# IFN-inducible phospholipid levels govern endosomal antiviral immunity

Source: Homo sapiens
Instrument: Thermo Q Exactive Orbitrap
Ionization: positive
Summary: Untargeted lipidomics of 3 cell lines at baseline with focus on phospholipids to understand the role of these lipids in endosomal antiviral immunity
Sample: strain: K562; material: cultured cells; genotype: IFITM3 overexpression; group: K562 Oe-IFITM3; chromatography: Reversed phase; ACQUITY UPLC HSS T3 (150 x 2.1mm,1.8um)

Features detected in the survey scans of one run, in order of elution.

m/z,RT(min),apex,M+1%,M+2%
232.1448,5.13,7.0e3,-,-
257.2671,5.13,6.5e3,-,-
214.1803,5.13,6.4e3,-,-
185.1731,5.13,6.0e3,-,-
132.1450,5.15,2.2e4,-,-
655.3161,5.16,7.9e4,33,-
672.3430,5.16,2.0e4,-,-
281.2476,5.16,1.3e4,-,-
787.4604,5.16,9.2e3,-,-
181.1224,5.16,7.6e3,-,-
141.9892,5.16,6.5e3,-,-
177.1388,5.16,6.2e3,-,-
183.1495,5.16,6.0e3,-,-
500.2774,5.18,2.4e4,-,-
184.1827,5.18,1.0e4,-,-
169.1641,5.18,9.2e3,-,-
441.3321,5.19,1.8e4,-,-
155.1490,5.19,1.7e4,-,-
630.4789,5.19,1.3e4,-,-
183.1791,5.19,9.5e3,-,-
249.2428,5.19,9.3e3,-,-
344.9847,5.19,8.9e3,-,-
247.0040,5.19,8.8e3,-,-
700.4113,5.19,7.6e3,-,-
515.0082,5.19,7.3e3,-,-
179.0479,5.19,7.1e3,-,-
235.2333,5.21,1.9e4,-,-
763.5313,5.21,8.4e3,-,-
235.1697,5.21,6.3e3,-,-
183.1825,5.22,2.1e4,-,-
743.4341,5.22,1.5e4,63,-
683.4343,5.22,1.4e4,-,-
249.2486,5.22,1.1e4,-,-
218.1907,5.22,9.6e3,-,-
725.5140,5.22,9.0e3,-,-
167.1068,5.22,7.3e3,-,-
625.3137,5.25,4.0e4,-,-
125.0711,5.25,7.2e3,-,-
291.2530,5.25,3.8e4,-,-
308.2796,5.25,2.3e4,-,-
349.3063,5.25,1.4e4,-,-
586.4526,5.25,1.3e4,-,-
216.0910,5.25,8.9e3,-,-
313.2358,5.25,7.9e3,-,-
164.1436,5.25,7.5e3,-,-
136.0216,5.25,6.2e3,-,-
248.2374,5.28,3.8e4,-,-
699.4080,5.28,1.6e4,-,-
496.9006,5.28,8.4e3,-,-
325.2275,5.28,2.4e4,-,-
333.3476,5.28,2.0e4,-,-
348.3668,5.28,1.2e4,-,-
190.0500,5.28,8.4e3,-,-
196.1891,5.28,8.3e3,-,-
656.3852,5.28,7.4e3,-,-
384.3344,5.28,6.6e3,-,-
314.2692,5.28,6.3e3,-,-
231.2513,5.31,4.0e4,-,-
174.1491,5.31,1.0e4,-,-
188.1435,5.31,7.6e3,-,-
255.2066,5.31,6.3e3,-,-
268.2636,5.31,1.2e4,-,-
200.2374,5.31,7.7e3,-,-
366.2640,5.31,7.6e3,-,-
258.1381,5.31,7.5e3,-,-
139.0868,5.31,6.4e3,-,-
494.3246,5.34,2.3e4,-,-
524.2982,5.34,1.1e4,-,-
675.4794,5.34,9.0e3,-,-
821.6029,5.34,7.3e3,-,-
302.9743,5.34,7.2e3,-,-
300.2019,5.34,6.4e3,-,-
347.3633,5.34,4.9e4,-,-
132.1421,5.34,4.4e4,-,-
776.5730,5.34,2.6e4,-,-
542.4266,5.34,1.9e4,-,-
639.4082,5.34,1.5e4,-,-
238.2279,5.34,7.6e3,-,-
258.2430,5.34,7.2e3,-,-
223.1542,5.34,5.9e3,-,-
162.0088,5.34,5.8e3,-,-
247.2270,5.37,2.2e4,-,-
655.3819,5.37,1.8e4,-,-
214.1803,5.37,6.7e3,-,-
611.3549,5.37,1.8e4,-,-
457.3208,5.37,9.6e3,-,-
263.1705,5.37,9.2e3,-,-
185.1730,5.37,7.4e3,-,-
178.0501,5.37,6.9e3,-,-
385.1784,5.40,4.5e4,23,-
318.3004,5.40,1.9e4,-,-
127.1277,5.40,1.1e4,-,-
312.2533,5.40,9.7e3,-,-
196.1811,5.40,6.6e3,-,-
185.1924,5.40,1.1e4,-,-
864.6252,5.40,1.1e4,-,-
351.0017,5.40,8.8e3,-,-
153.0912,5.40,7.1e3,-,-
232.1448,5.40,6.7e3,-,-
498.4004,5.43,1.7e4,-,-
